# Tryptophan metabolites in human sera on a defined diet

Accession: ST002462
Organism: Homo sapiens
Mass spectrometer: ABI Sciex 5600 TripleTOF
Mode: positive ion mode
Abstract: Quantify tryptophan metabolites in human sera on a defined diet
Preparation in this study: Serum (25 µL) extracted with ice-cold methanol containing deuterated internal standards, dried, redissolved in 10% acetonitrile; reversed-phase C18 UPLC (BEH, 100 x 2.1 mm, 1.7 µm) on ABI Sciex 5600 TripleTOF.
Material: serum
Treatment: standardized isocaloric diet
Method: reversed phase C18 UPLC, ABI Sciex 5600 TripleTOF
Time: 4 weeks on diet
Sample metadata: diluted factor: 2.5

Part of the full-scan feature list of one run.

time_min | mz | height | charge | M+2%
5.87 | 154.982 | 1.1e2 | - | -
5.87 | 125.997 | 1.1e2 | - | -
5.87 | 209.965 | 1.0e2 | - | -
5.87 | 185.005 | 1.0e2 | - | -
5.87 | 163.957 | 1.0e2 | - | -
5.87 | 355.153 | 9.8e1 | - | -
5.87 | 143.048 | 9.7e1 | - | -
5.87 | 86.067 | 9.7e1 | - | -
5.87 | 180.122 | 9.2e1 | - | -
5.87 | 104.080 | 8.9e1 | - | -
5.87 | 163.091 | 8.7e1 | - | -
5.87 | 218.953 | 8.6e1 | - | -
5.87 | 177.146 | 8.3e1 | - | -
5.87 | 81.944 | 8.2e1 | - | -
5.87 | 241.913 | 7.1e1 | - | -
5.87 | 290.892 | 6.6e1 | - | -
5.90 | 98.969 | 7.7e2 | - | -
5.90 | 124.976 | 7.1e2 | - | -
5.90 | 149.038 | 5.2e2 | - | -
5.90 | 100.965 | 3.6e2 | - | -
5.90 | 110.970 | 1.8e2 | - | -
5.90 | 199.117 | 1.3e2 | - | -
5.90 | 133.943 | 1.2e2 | - | -
5.90 | 155.100 | 9.9e1 | - | -
5.90 | 125.976 | 8.7e1 | - | -
5.90 | 273.163 | 8.6e1 | - | -
5.90 | 191.955 | 8.5e1 | - | -
5.90 | 273.200 | 8.3e1 | - | -
5.90 | 95.057 | 7.3e1 | - | -
5.90 | 158.170 | 6.7e1 | - | -
5.90 | 87.050 | 5.6e1 | - | -
5.90 | 74.065 | 5.1e1 | - | -
5.90 | 74.943 | 4.3e1 | - | -
5.94 | 195.933 | 9.6e2 | - | -
5.94 | 219.198 | 3.5e2 | - | -
5.94 | 120.092 | 3.4e2 | - | -
5.94 | 123.065 | 3.3e2 | - | -
5.94 | 300.182 | 3.1e2 | - | -
5.94 | 185.136 | 3.0e2 | - | -
5.94 | 193.106 | 3.0e2 | - | -
5.94 | 167.934 | 2.8e2 | - | -
5.94 | 100.084 | 2.8e2 | - | -
5.94 | 140.106 | 2.6e2 | - | -
5.94 | 341.136 | 2.5e2 | - | -
5.94 | 283.149 | 2.4e2 | - | -
5.94 | 141.002 | 2.3e2 | - | -
5.94 | 465.504 | 2.2e2 | - | -
5.94 | 253.205 | 2.0e2 | - | -
5.94 | 111.054 | 2.0e2 | - | -
5.94 | 367.341 | 1.9e2 | - | -
5.94 | 234.009 | 1.9e2 | - | -
5.94 | 97.962 | 1.9e2 | - | -
5.94 | 96.052 | 1.8e2 | - | -
5.94 | 131.982 | 1.7e2 | - | -
5.94 | 122.975 | 1.7e2 | - | -
5.94 | 103.966 | 1.7e2 | - | -
5.94 | 216.185 | 1.5e2 | - | -
5.94 | 94.073 | 1.3e2 | - | -
5.94 | 180.083 | 1.2e2 | - | -
5.94 | 135.058 | 1.2e2 | - | -
5.94 | 181.139 | 1.1e2 | - | -
5.94 | 132.015 | 1.1e2 | - | -
5.94 | 196.908 | 1.1e2 | - | -
5.94 | 152.083 | 7.7e1 | - | -
5.94 | 139.092 | 7.7e1 | - | -
5.94 | 224.095 | 7.5e1 | - | -
5.98 | 157.101 | 3.2e2 | - | -
5.98 | 197.101 | 2.4e2 | - | -
5.98 | 243.151 | 1.6e2 | - | -
6.02 | 228.184 | 6.2e2 | - | -
6.02 | 191.126 | 1.6e2 | - | -
6.02 | 186.132 | 1.1e2 | - | -
6.06 | 119.096 | 8.6e2 | - | -
6.06 | 127.123 | 5.1e2 | - | -
6.06 | 225.070 | 4.4e2 | - | -
6.06 | 256.116 | 4.3e2 | - | -
6.06 | 217.215 | 4.0e2 | - | -
6.06 | 95.093 | 3.7e2 | - | -
6.06 | 91.061 | 3.6e2 | - | -
6.06 | 111.090 | 3.5e2 | - | -
6.06 | 274.091 | 3.3e2 | - | -
6.06 | 81.076 | 3.0e2 | - | -
6.06 | 93.077 | 2.0e2 | - | -
6.06 | 83.092 | 1.9e2 | - | -
6.06 | 154.638 | 1.8e2 | - | -
6.06 | 105.553 | 1.8e2 | - | -
6.06 | 227.085 | 1.4e2 | - | -
6.06 | 257.109 | 1.3e2 | - | -
6.06 | 202.133 | 5.9e1 | - | -
6.10 | 275.195 | 3.2e2 | - | -
6.10 | 154.139 | 1.9e2 | - | -
6.10 | 347.213 | 1.6e2 | - | -
6.10 | 90.546 | 7.0e1 | - | -
6.10 | 115.097 | 6.8e1 | - | -
6.13 | 182.136 | 6.6e2 | - | -
6.13 | 169.103 | 2.8e2 | - | -
6.13 | 132.975 | 6.6e1 | - | -
6.17 | 313.098 | 8.4e2 | - | -
6.17 | 186.241 | 8.1e2 | 1 | -
6.17 | 125.071 | 7.4e2 | - | -
